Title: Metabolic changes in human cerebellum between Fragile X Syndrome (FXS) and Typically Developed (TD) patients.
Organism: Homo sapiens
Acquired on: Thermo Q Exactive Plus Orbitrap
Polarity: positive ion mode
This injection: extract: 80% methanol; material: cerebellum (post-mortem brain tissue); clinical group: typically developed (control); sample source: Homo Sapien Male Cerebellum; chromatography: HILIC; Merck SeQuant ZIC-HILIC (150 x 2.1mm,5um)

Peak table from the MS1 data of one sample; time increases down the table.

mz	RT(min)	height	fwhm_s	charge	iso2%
242.113	4.00	4.8e4	28	-	-
306.145	4.00	3.6e4	40	-	-
157.994	4.00	3.2e4	53	-	-
150.113	4.03	1.8e5	22	-	-
229.166	4.03	3.4e4	7	-	-
98.060	4.03	3.0e4	22	-	-
697.652	4.03	2.9e4	10	-	-
111.044	4.03	2.9e4	26	-	-
84.064	4.03	2.5e4	15	-	-
302.196	4.03	2.4e4	16	-	-
151.087	4.03	2.1e4	7	-	-
221.095	4.05	1.5e5	60	-	-
188.038	4.05	9.1e4	15	-	-
188.071	4.05	8.5e4	16	-	-
313.085	4.05	6.3e4	16	-	-
122.086	4.05	3.8e4	16	-	-
212.081	4.05	3.1e4	37	-	-
226.128	4.05	2.7e4	19	-	-
117.066	4.05	2.0e4	7	-	-
253.118	4.08	2.1e5	47	-	-
211.105	4.08	1.7e5	23	-	-
326.207	4.08	7.3e4	70	-	-
189.116	4.08	6.3e4	18	-	-
227.079	4.08	5.0e4	26	-	-
235.075	4.08	4.9e4	22	-	-
330.166	4.08	3.0e4	34	-	-
254.160	4.08	2.7e4	23	-	-
186.149	4.08	2.6e4	59	-	-
297.058	4.08	2.5e4	13	-	-
154.123	4.08	2.1e4	13	-	-
209.102	4.10	1.6e5	31	-	-
304.129	4.10	1.0e5	20	-	-
236.091	4.10	6.9e4	19	-	-
228.269	4.10	4.1e4	127	-	-
233.087	4.10	3.9e4	26	-	-
182.009	4.10	3.7e4	31	-	-
183.149	4.10	3.5e4	127	-	-
118.069	4.10	2.6e4	23	-	-
375.223	4.10	2.6e4	22	-	-
167.107	4.10	2.3e4	13	-	-
254.102	4.10	2.1e4	12	-	-
154.098	4.10	2.1e4	18	-	-
280.129	4.13	2.4e5	29	-	-
357.213	4.13	5.9e4	39	-	-
302.111	4.13	4.6e4	26	-	-
251.054	4.13	3.5e4	91	-	-
332.331	4.15	2.4e4	10	-	-
157.984	4.15	2.2e4	12	-	-
286.140	4.18	1.8e5	20	1	-
400.211	4.18	6.0e4	29	-	-
576.465	4.18	5.0e4	131	-	-
174.007	4.18	4.3e4	143	-	-
252.048	4.18	3.7e4	66	-	-
122.072	4.18	3.3e4	124	-	-
278.248	4.18	3.2e4	25	-	-
136.087	4.18	3.0e4	16	-	-
304.175	4.18	2.8e4	23	-	-
129.066	4.18	2.5e4	20	-	-
152.071	4.18	2.4e4	12	-	-
115.095	4.18	2.3e4	16	-	-
249.061	4.18	2.3e4	9	-	-
190.120	4.20	6.3e4	29	-	-
281.132	4.20	5.2e4	29	-	-
276.134	4.20	4.4e4	16	-	-
398.265	4.20	4.4e4	134	-	-
202.053	4.20	4.3e4	13	-	-
161.096	4.20	4.3e4	126	-	-
232.169	4.20	4.1e4	104	-	-
228.123	4.20	3.7e4	19	-	-
174.112	4.20	3.1e4	29	-	-
392.287	4.20	3.0e4	26	-	-
318.085	4.20	2.7e4	19	-	-
296.135	4.22	2.0e5	12	1	-
173.129	4.22	4.6e4	25	-	-
383.229	4.22	4.4e4	31	-	-
133.062	4.22	3.8e4	29	-	-
289.033	4.22	3.2e4	10	-	-
370.233	4.22	3.1e4	16	-	-
212.082	4.22	3.0e4	22	-	-
230.175	4.22	2.9e4	31	-	-
131.997	4.22	2.6e4	19	-	-
195.138	4.22	2.1e4	10	-	-
274.140	4.25	7.8e4	22	-	-
212.087	4.25	7.1e4	79	-	-
124.087	4.25	5.8e4	32	-	-
178.053	4.25	4.3e4	31	-	-
504.264	4.25	4.3e4	19	-	-
225.196	4.25	4.2e4	82	-	-
479.192	4.25	3.7e4	13	-	-
180.067	4.25	3.2e4	26	-	-
753.517	4.25	2.8e4	10	-	-
95.061	4.27	3.5e5	63	-	-
176.038	4.27	8.9e4	16	-	-
158.081	4.27	5.6e4	34	-	-
423.260	4.27	3.1e4	23	-	-
240.086	4.27	2.5e4	12	-	-
241.116	4.30	1.7e5	28	-	-
286.176	4.30	6.4e4	50	-	-
188.092	4.30	5.8e4	36	-	-
187.108	4.30	5.6e4	28	-	-
200.139	4.30	4.4e4	28	-	-
302.171	4.30	4.0e4	10	-	-
290.171	4.30	3.9e4	32	-	-
212.109	4.30	3.3e4	42	-	-
169.097	4.30	3.1e4	20	-	-
190.050	4.30	2.8e4	13	-	-
126.991	4.30	2.5e4	26	-	-
246.134	4.30	2.5e4	13	-	-
148.043	4.32	1.1e5	12	-	-
319.197	4.32	6.6e4	19	-	-
263.123	4.32	5.0e4	18	-	-
156.077	4.32	4.1e4	31	-	-
122.077	4.32	3.9e4	77	-	-
126.092	4.32	3.3e4	22	-	-
505.509	4.32	2.1e4	9	-	-
248.160	4.35	1.1e5	20	-	-
430.221	4.35	7.6e4	23	-	-
276.180	4.35	4.2e4	18	-	-
245.092	4.35	3.5e4	10	-	-
263.098	4.35	3.0e4	18	-	-
227.102	4.35	2.6e4	10	-	-
143.154	4.37	2.3e5	39	-	-
203.103	4.37	1.8e5	19	-	-
251.106	4.37	1.3e5	25	-	-
112.051	4.37	7.9e4	15	-	-
130.050	4.37	7.0e4	22	-	-
219.123	4.37	5.8e4	20	-	-
343.197	4.37	5.3e4	37	-	-
100.022	4.37	4.7e4	12	-	-
289.121	4.37	4.4e4	15	-	-
134.022	4.37	3.6e4	6	-	-
141.091	4.37	2.5e4	13	-	-
298.116	4.39	2.5e5	23	-	-
262.118	4.39	1.6e5	16	-	-
229.064	4.39	1.4e5	17	-	-
212.104	4.39	1.1e5	28	-	-
258.109	4.39	6.8e4	16	-	-
301.139	4.39	5.4e4	19	-	-
147.076	4.39	4.2e4	20	-	-
117.139	4.39	3.6e4	120	-	-
129.139	4.39	3.4e4	85	-	-
136.112	4.39	3.1e4	35	-	-
242.223	4.39	2.7e4	17	-	-
328.295	4.39	2.6e4	13	-	-
97.085	4.39	2.5e4	26	-	-
223.108	4.42	3.3e5	15	1	-
201.123	4.42	1.3e5	23	-	-
242.150	4.42	1.0e5	16	-	-
160.097	4.42	8.9e4	32	-	-
471.248	4.42	8.0e4	18	-	-
175.054	4.42	5.8e4	12	-	-
212.106	4.42	5.1e4	17	-	-
261.158	4.42	3.8e4	25	-	-
180.102	4.42	3.7e4	76	-	-
135.026	4.42	3.3e4	7	-	-
141.102	4.42	2.4e4	10	-	-
302.150	4.44	1.8e5	32	1	-
207.080	4.44	1.5e5	22	-	-
90.055	4.44	7.6e4	38	-	-
284.101	4.44	6.8e4	20	-	-
186.222	4.44	3.8e4	13	-	-
111.044	4.44	3.8e4	16	-	-
243.134	4.47	1.1e5	19	-	-
150.991	4.47	4.8e4	136	-	-
115.954	4.47	3.3e4	126	-	-
214.144	4.47	3.2e4	17	-	-
760.219	4.47	2.9e4	10	-	-
349.208	4.47	2.7e4	12	-	-
512.415	4.47	2.6e4	15	-	-
115.070	4.49	3.4e5	4	-	-
146.980	4.49	3.1e5	9	-	-
137.059	4.49	1.3e5	12	-	-
248.114	4.49	9.2e4	19	-	-
287.117	4.49	7.8e4	17	-	-
292.103	4.49	7.0e4	33	-	-
342.156	4.49	6.1e4	13	-	-
258.074	4.49	5.1e4	12	-	-
347.149	4.49	4.1e4	7	-	-
293.074	4.49	2.8e4	6	-	-
242.100	4.52	2.2e5	15	-	-
74.099	4.52	6.6e4	12	-	-
120.066	4.52	5.4e4	33	-	-
265.176	4.52	4.9e4	16	-	-
229.118	4.52	4.5e4	17	-	-
84.045	4.52	3.5e4	45	-	-
172.146	4.52	3.1e4	15	-	-
105.074	4.52	3.0e4	41	-	-
202.107	4.54	2.4e5	19	1	-
657.234	4.54	1.4e5	32	-	-
274.092	4.54	1.1e5	26	-	-
316.186	4.54	6.3e4	47	-	-
128.071	4.54	5.9e4	19	-	-
221.116	4.54	4.7e4	10	-	-
200.092	4.54	4.4e4	16	-	-
205.086	4.54	3.5e4	13	-	-
186.185	4.54	3.5e4	39	-	-
302.196	4.54	3.3e4	17	-	-
417.216	4.54	3.0e4	15	-	-
184.097	4.56	9.5e4	19	-	-
176.071	4.56	4.7e4	7	-	-
